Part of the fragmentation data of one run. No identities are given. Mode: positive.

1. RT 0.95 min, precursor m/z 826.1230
m/z,int
622.031,1000
188.069,525
623.036,147
205.094,113
189.069,74
540.000,36
146.059,25
624.004,19
159.088,19
624.047,17
171.061,16
477.995,16
583.201,14
188.011,12
206.093,12
622.869,12
190.078,10
351.940,10

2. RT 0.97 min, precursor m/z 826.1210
m/z,int
622.030,1000
188.070,604
623.038,141
205.097,129
146.058,41
189.073,34
624.048,30
540.016,29
621.881,25
188.003,25
132.080,20
206.095,20
539.943,15
147.060,14
170.047,13
558.019,13
190.069,12
144.082,11

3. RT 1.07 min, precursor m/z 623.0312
m/z,int
540.007,1000
623.032,889
477.989,386
558.016,347
393.970,267
455.984,226
475.992,190
331.953,163
541.011,154
415.970,152
413.977,135
351.961,108
289.940,75
457.982,63
353.950,53
395.966,53
287.946,51
478.984,48

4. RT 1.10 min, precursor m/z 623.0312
m/z,int
540.006,1000
623.033,847
477.989,389
558.017,335
393.969,261
475.993,245
455.988,224
413.974,153
415.973,125
541.006,107
351.958,107
331.950,107
457.986,76
289.940,71
287.948,61
373.965,57
291.941,57
478.984,53

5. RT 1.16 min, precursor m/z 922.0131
m/z,int
922.018,1000
789.991,37
656.994,36
349.213,33

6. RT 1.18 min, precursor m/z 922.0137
m/z,int
922.013,1000
789.985,52
636.153,28

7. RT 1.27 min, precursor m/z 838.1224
m/z,int
622.027,1000
217.094,359
144.077,204
623.020,90
218.099,87
156.067,39
145.074,32
217.063,28
251.137,28
547.974,26
624.032,26
539.996,25
143.993,23

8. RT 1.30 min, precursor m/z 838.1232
m/z,int
622.030,1000
217.097,336
144.079,302
623.015,108
218.094,96
622.938,33
621.876,33
217.037,27
145.065,24
671.044,24
448.107,23
209.073,22
602.135,21
173.097,21
621.796,21
164.027,20

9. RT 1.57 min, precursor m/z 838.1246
m/z,int
622.028,1000
217.095,269
144.080,255
623.024,86
218.094,74
145.081,38
540.007,30
624.027,24
621.831,22
218.057,19
145.053,16
217.047,15
750.031,13
644.019,12
173.102,12
478.007,11
621.795,10

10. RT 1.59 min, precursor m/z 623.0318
m/z,int
623.034,1000
540.005,985
477.987,367
558.019,318
393.966,263
475.994,206
455.987,178
415.970,150
331.954,144
413.978,139
541.007,137
289.943,69
351.962,66
457.983,66
269.937,54
353.951,52
559.023,52
287.945,51

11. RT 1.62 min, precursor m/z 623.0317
m/z,int
540.006,1000
623.032,896
477.989,439
558.018,357
475.995,286
393.971,234
455.986,182
413.977,155
331.954,139
415.969,116
541.010,111
351.958,97
457.985,83
289.943,83
290.928,64
291.938,62
478.981,59
125.989,54

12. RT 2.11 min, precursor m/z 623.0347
m/z,int
540.005,1000
623.032,903
477.990,328
558.018,291
475.991,259
393.969,226
455.987,202
413.977,160
415.972,134
541.007,117
331.950,98
289.944,79
351.956,72
287.947,71
478.986,62
457.983,62
333.948,60
290.929,52

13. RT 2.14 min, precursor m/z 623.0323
m/z,int
540.006,1000
623.032,946
477.990,460
558.017,331
475.995,241
393.971,237
455.988,221
415.971,172
413.979,152
331.952,115
541.012,114
351.960,84
287.946,75
395.968,67
289.938,67
353.954,64
290.924,60
457.984,56

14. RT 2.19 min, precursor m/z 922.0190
m/z,int
922.019,1000
789.993,65
677.961,36
678.951,32
245.078,31
487.166,31

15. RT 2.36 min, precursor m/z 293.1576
m/z,int
188.105,1000
234.109,547
189.108,188
103.057,146
128.083,137
146.087,118
235.105,105
149.059,98
107.040,94
111.057,92
121.059,89
120.082,71
293.161,71
131.051,69
234.076,66
254.165,66
110.073,57
158.041,53

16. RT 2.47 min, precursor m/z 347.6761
m/z,int
116.069,1000
207.112,551
110.069,518
201.120,301
294.156,280
195.085,219
310.110,214
120.079,166
294.129,145
167.092,132
253.096,131
162.090,117
178.067,106
276.145,99
266.163,91
332.100,83
144.073,82
311.123,78

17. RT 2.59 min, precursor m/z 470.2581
m/z,int
242.111,1000
224.102,818
327.197,358
167.081,301
185.088,228
355.196,154
157.098,152
243.115,131
328.209,99
225.108,79
143.118,77
116.067,77
196.104,73
242.037,50
230.136,50
229.147,35
245.069,34
168.086,32

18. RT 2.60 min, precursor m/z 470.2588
m/z,int
242.112,1000
224.102,912
167.081,438
327.198,406
185.089,381
116.069,190
157.097,168
355.190,130
225.106,129
143.116,102
328.209,101
243.113,94
196.107,74
230.151,74
145.058,68
186.098,65
187.073,56
244.096,55

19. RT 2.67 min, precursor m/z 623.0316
m/z,int
540.005,1000
623.033,886
477.988,355
558.019,294
475.994,206
455.985,184
393.969,170
413.976,164
331.952,142
415.971,115
541.005,104
351.960,81
289.943,55
457.979,53
559.018,51
329.962,51
478.990,50
353.954,50

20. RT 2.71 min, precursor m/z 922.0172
m/z,int
922.013,1000
301.068,520
302.073,161
761.938,43
617.180,41
454.271,36
300.986,36
539.158,35
488.152,33
735.107,33
264.149,33
407.118,33
145.064,32
485.168,32
500.934,31
886.295,31
116.062,31
303.060,31

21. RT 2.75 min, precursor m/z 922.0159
m/z,int
922.010,1000
301.070,299
302.075,78
299.183,40
175.983,36
279.148,35
454.081,33
635.001,32
469.111,31

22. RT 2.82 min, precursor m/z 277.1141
m/z,int
120.079,1000
204.038,461
124.084,327
156.012,205
213.115,133
166.086,120
149.059,102
231.105,93
121.080,89
108.037,85
204.000,85
155.983,84
230.077,74
205.044,73
148.028,72
134.088,68
103.049,65
186.071,65

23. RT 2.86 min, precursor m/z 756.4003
m/z,int
510.254,1000
413.202,535
511.257,259
316.147,191
414.191,127
511.198,99
195.114,86
126.055,81
512.263,61
415.184,58
167.121,56
441.219,55
247.148,54
247.113,47
512.221,44
169.090,44
679.602,44
219.152,43

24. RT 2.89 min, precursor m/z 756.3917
m/z,int
510.253,1000
413.202,632
511.257,318
316.155,275
126.053,144
414.208,122
195.113,114
247.133,97
512.267,95
219.095,93
219.145,91
413.134,91
196.109,78
167.113,75
213.124,75
371.119,74
413.101,71
286.129,62

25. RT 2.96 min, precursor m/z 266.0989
m/z,int
120.078,1000
202.083,364
103.050,205
184.076,108
203.086,99
174.089,95
131.053,82
121.079,81
199.087,69
166.087,67
174.065,61
108.057,58
112.083,57
138.124,45
107.051,44
130.050,44
193.114,43
196.106,43

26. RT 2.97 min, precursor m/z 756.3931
m/z,int
310.174,1000
510.254,526
213.122,283
413.203,199
195.111,104
511.252,91
311.180,88
247.141,83
316.151,79
310.117,63
336.109,62
136.073,60
414.195,57
126.051,55
546.260,48
167.119,47
423.257,41
510.151,40

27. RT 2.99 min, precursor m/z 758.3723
m/z,int
310.172,1000
213.123,508
510.257,247
311.175,201
413.203,140
195.108,125
511.250,120
136.073,99
310.106,59
214.125,58
137.078,56
247.140,54
405.175,54
336.106,52
316.149,51
433.172,48
546.257,45
414.194,42

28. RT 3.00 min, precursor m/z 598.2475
m/z,int
120.079,1000
136.074,566
320.118,280
116.066,166
173.051,161
279.132,134
121.084,103
283.150,96
213.117,87
263.125,73
320.086,70
292.110,67
257.090,64
321.121,64
159.085,60
274.118,59
437.156,55
438.181,55

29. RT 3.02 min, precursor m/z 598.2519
m/z,int
120.079,1000
136.073,437
320.125,185
137.076,88
321.124,88
279.128,86
292.128,80
173.055,75
121.078,74
283.148,58
116.070,57
274.123,55
283.124,54
291.084,48
229.033,46
145.049,45
455.171,44
127.047,43

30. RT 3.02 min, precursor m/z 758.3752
m/z,int
310.173,1000
213.121,357
136.076,153
311.179,139
413.201,100
336.118,90
510.245,89
126.056,63
195.102,63
546.257,59
140.063,59
213.079,58
337.116,57
511.251,55
167.124,48
196.113,43
756.358,40
120.075,38

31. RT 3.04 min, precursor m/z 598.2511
m/z,int
120.079,1000
136.073,464
116.069,137
320.120,128
173.055,125
279.129,99
283.143,72
137.078,70
292.127,63
121.080,54
274.115,44
321.133,38
291.092,35
101.068,31
217.098,27
172.078,27
213.120,27
235.108,27

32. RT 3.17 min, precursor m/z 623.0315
m/z,int
540.005,1000
623.033,908
477.988,372
558.017,325
393.968,250
475.994,209
455.985,184
413.979,154
415.969,146
331.951,108
541.008,105
351.960,85
289.942,82
457.984,64
290.926,58
353.957,54
478.984,52
311.942,52

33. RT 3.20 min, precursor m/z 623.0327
m/z,int
540.004,1000
623.031,913
477.988,437
558.017,402
475.995,225
393.968,216
455.985,175
413.973,159
541.008,140
415.972,137
331.953,111
289.942,88
351.962,77
287.947,61
395.969,60
457.976,57
269.937,56
353.957,54

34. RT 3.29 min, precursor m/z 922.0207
m/z,int
922.016,1000
473.245,51
175.043,44
263.123,42
862.776,39
342.106,37
483.249,37
217.099,36
919.446,36
431.356,34
436.253,34

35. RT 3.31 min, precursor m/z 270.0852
m/z,int
185.067,1000
186.072,157
213.058,137
167.061,109
168.066,47
195.053,31
133.052,30
194.066,29
235.065,29
112.082,28
152.028,28
182.079,28
222.057,28
240.079,27
130.064,27
196.110,26
169.091,26
105.044,25

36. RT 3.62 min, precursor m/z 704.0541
m/z,int
644.012,1000
645.017,156
310.173,136
213.123,114
245.134,58
602.026,56
311.167,47
310.129,43
586.149,40
643.887,38
214.125,37
255.077,35
643.846,32
696.708,32
116.060,32
231.095,31
323.143,31
195.092,30

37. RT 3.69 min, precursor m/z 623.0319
m/z,int
540.006,1000
623.032,849
477.991,443
558.016,329
475.989,240
455.987,236
393.966,209
413.975,179
415.972,178
331.953,148
351.957,116
541.010,112
457.983,73
287.944,59
269.937,56
289.943,55
290.927,54
395.964,53

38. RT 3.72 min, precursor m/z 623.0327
m/z,int
540.007,1000
623.031,898
477.990,394
558.018,347
475.993,247
455.987,218
393.969,211
415.972,165
413.977,153
541.010,148
289.943,138
331.951,123
351.960,100
457.981,88
269.939,74
478.986,70
291.936,62
287.952,54

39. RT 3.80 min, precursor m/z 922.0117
m/z,int
922.013,1000
644.011,36
565.940,36
479.226,32
433.165,30
807.963,29
110.062,28
213.125,28
677.942,28

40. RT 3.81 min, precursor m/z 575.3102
m/z,int
575.314,1000
450.302,380
451.313,99
318.080,76
123.997,65
265.141,64
432.168,59
249.930,58
263.141,57
171.118,56
286.129,56
132.992,55
538.184,53
182.091,52
405.189,52

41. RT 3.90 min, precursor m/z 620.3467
m/z,int
540.006,1000
477.989,425
558.017,394
475.993,258
183.147,214
211.143,214
393.966,204
455.986,173
415.970,149
331.952,119
413.976,118
295.143,101
541.008,101
351.962,99
267.147,85
120.077,82
289.943,71
478.986,66

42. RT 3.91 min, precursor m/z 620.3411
m/z,int
540.006,1000
477.990,402
558.018,328
393.972,291
183.149,291
211.141,259
475.992,251
455.985,217
295.142,132
415.974,129
331.951,125
541.012,112
413.973,105
267.147,104
120.078,94
289.943,88
351.957,74
457.980,66

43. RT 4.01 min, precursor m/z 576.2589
m/z,int
576.256,1000
574.252,164
126.020,108
335.247,94
319.247,71
417.362,64
126.001,62
573.295,59
301.110,58
169.983,56
209.122,55
340.011,51
357.226,51

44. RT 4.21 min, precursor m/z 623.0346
m/z,int
540.006,1000
623.034,919
477.988,424
558.016,311
475.993,237
455.987,235
393.969,206
541.010,150
415.973,145
331.953,127
413.974,122
289.943,85
351.961,84
539.890,77
457.986,67
290.928,62
478.984,54
287.945,54

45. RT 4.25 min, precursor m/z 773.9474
m/z,int
462.265,1000
480.276,475
463.269,294
498.287,277
337.250,175
481.280,146
516.298,109
464.266,92
499.290,86
482.275,48
338.253,46
517.300,34
319.240,30
500.285,28
465.266,18
227.142,16
126.019,16
208.063,12

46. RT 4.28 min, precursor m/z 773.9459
m/z,int
462.265,1000
480.276,542
463.269,292
498.286,277
337.251,178
481.280,163
516.299,101
464.268,94
499.290,87
482.277,55
338.256,48
319.242,34
517.300,31
500.290,28
227.142,20
465.268,20
126.021,18
208.063,13

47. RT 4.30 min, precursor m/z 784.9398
m/z,int
538.279,1000
462.266,942
480.276,524
539.281,292
463.270,256
498.289,227
337.252,205
520.268,204
481.279,159
540.274,97
338.256,87
464.268,87
502.256,84
538.195,81
413.267,79
516.296,73
499.289,65
462.176,61

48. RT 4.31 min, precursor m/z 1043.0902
m/z,int
538.281,1000
498.287,940
480.275,912
462.266,674
516.301,613
1031.595,550
481.280,346
539.286,336
1032.601,293
463.267,273
499.289,215
517.305,178
540.283,158
1033.583,114
482.288,100
480.198,90
464.260,85
500.290,84

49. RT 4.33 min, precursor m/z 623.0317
m/z,int
540.007,1000
623.032,925
477.989,371
558.017,356
475.996,268
393.969,223
455.988,191
415.974,148
413.974,144
331.951,129
541.011,124
351.958,77
289.938,68
478.982,57
287.948,53
416.956,53
457.976,48
290.924,46

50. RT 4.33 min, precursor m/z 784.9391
m/z,int
462.269,1000
538.283,879
480.277,533
539.282,268
463.269,256
498.291,250
520.268,164
337.249,163
481.276,158
516.299,117
521.275,105
464.262,92
502.267,85
540.282,80
499.291,69
338.239,63
413.266,63
540.234,60

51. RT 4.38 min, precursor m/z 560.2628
m/z,int
560.264,1000
524.246,40
554.236,39
337.256,36
558.259,28
161.134,19
157.073,16
185.127,15
522.226,15
187.120,14
296.222,14
540.210,14
286.150,14
542.262,14
418.303,13
246.030,13
169.991,12
554.371,12

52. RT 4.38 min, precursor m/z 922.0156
m/z,int
922.017,1000
560.267,161
561.246,60
520.284,49
560.192,48
572.267,44
255.203,34

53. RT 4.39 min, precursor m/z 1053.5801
m/z,int
538.281,1000
520.271,395
539.280,262
462.273,254
560.259,203
480.281,170
520.233,127
540.274,117
502.257,88
481.291,83
498.289,82
561.264,81
413.260,79
395.257,73
462.220,71
463.263,70
520.320,68
414.273,63

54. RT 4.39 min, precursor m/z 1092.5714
m/z,int
560.261,1000
561.277,283
538.275,246
1075.564,184
539.291,128
1076.561,116
1054.598,89
562.253,83
462.259,80
1055.599,59
480.290,55
1057.576,54
520.282,53
1077.592,48
560.107,47
540.282,47
1078.589,47
1079.529,42

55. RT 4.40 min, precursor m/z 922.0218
m/z,int
922.009,1000
560.266,103
337.223,46
562.281,45
450.170,45
406.273,43

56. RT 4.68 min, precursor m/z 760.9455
m/z,int
464.281,1000
522.283,602
504.275,275
465.278,256
486.261,252
523.287,215
482.293,118
466.282,102
487.264,90
505.275,66
524.279,65
506.262,36
148.003,36
500.308,33
208.064,33
483.304,31
339.265,26
462.266,21

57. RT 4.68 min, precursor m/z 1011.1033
m/z,int
464.281,1000
522.286,979
482.292,381
523.287,266
465.286,261
500.301,159
524.290,119
483.302,107
999.611,100
466.280,86
504.278,75
1000.611,59
486.263,56
501.296,54
484.295,39
505.281,37
525.283,33
498.296,31

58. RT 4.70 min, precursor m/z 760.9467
m/z,int
464.282,1000
522.286,770
504.277,366
486.263,360
465.282,322
523.285,191
482.291,154
505.275,101
487.271,98
466.286,95
339.263,61
524.280,52
483.295,50
464.172,47
148.003,40
208.066,34
500.295,30
467.282,30

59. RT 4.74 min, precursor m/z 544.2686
m/z,int
544.266,1000
526.256,37
542.227,30
541.242,24
213.161,23
484.244,17
538.260,15
510.718,15
147.114,14
486.248,14
339.262,13
431.311,13
527.265,13
136.073,12
298.097,12
187.144,12
232.120,12
396.258,11

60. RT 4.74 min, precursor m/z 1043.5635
m/z,int
544.267,1000
522.287,341
545.266,279
464.279,148
486.265,104
504.276,96
523.291,96
546.269,85
522.236,83
524.291,83
464.245,71
505.286,62
524.262,54
486.214,44
465.278,42
1043.579,42
544.169,40
465.241,37

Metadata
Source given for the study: animalia
MS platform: maXis
Preparation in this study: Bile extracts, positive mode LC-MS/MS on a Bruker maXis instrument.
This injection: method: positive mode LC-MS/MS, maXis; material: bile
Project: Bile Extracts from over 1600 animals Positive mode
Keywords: Bile Acids, Animals, Bile Salts
